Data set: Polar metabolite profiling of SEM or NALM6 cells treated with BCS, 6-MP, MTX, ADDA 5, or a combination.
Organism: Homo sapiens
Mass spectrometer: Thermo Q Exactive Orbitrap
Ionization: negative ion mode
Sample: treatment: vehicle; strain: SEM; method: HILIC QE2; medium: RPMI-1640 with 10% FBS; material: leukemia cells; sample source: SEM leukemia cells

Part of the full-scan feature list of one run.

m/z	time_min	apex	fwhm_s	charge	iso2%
258.062	9.61	2.1e5	13	-	-
230.079	9.61	2.0e5	6	-	-
333.047	9.61	1.6e5	13	-	-
307.056	9.61	1.5e5	6	-	-
319.048	9.61	1.4e5	25	-	-
152.061	9.63	1.6e6	10	-	-
409.099	9.63	1.4e6	35	-	-
78.959	9.63	8.8e5	6	-	-
550.118	9.63	8.4e5	15	-	-
104.036	9.63	8.3e5	15	-	-
329.112	9.63	4.8e5	9	-	-
121.031	9.63	4.3e5	374	-	-
130.016	9.63	4.2e5	61	-	-
88.004	9.63	4.0e5	45	-	-
154.016	9.63	3.9e5	19	-	-
287.041	9.63	3.6e5	15	1	-
125.026	9.63	3.5e5	39	-	-
143.109	9.63	3.1e5	48	-	-
408.060	9.63	2.9e5	15	-	-
387.068	9.63	1.7e5	19	-	-
315.081	9.65	3.5e5	7	-	-
168.029	9.66	1.1e6	9	-	-
214.049	9.66	1.0e6	12	-	-
589.027	9.66	6.4e5	13	-	-
74.025	9.66	5.8e5	15	-	-
262.018	9.66	5.8e5	13	1	-
358.091	9.66	4.0e5	13	-	-
147.044	9.66	3.8e5	10	-	-
311.015	9.66	2.3e5	12	-	-
568.130	9.66	2.3e5	13	1	-
123.010	9.66	2.3e5	15	-	-
108.043	9.66	2.2e5	10	-	-
505.144	9.66	2.1e5	8	-	-
242.080	9.66	2.1e5	14	-	-
909.220	9.66	1.9e5	10	-	-
131.025	9.66	1.4e5	10	-	-
405.068	9.67	4.4e5	23	1	-
396.999	9.68	2.1e6	15	1	5
146.054	9.68	5.1e5	9	-	-
353.009	9.68	3.9e5	12	-	-
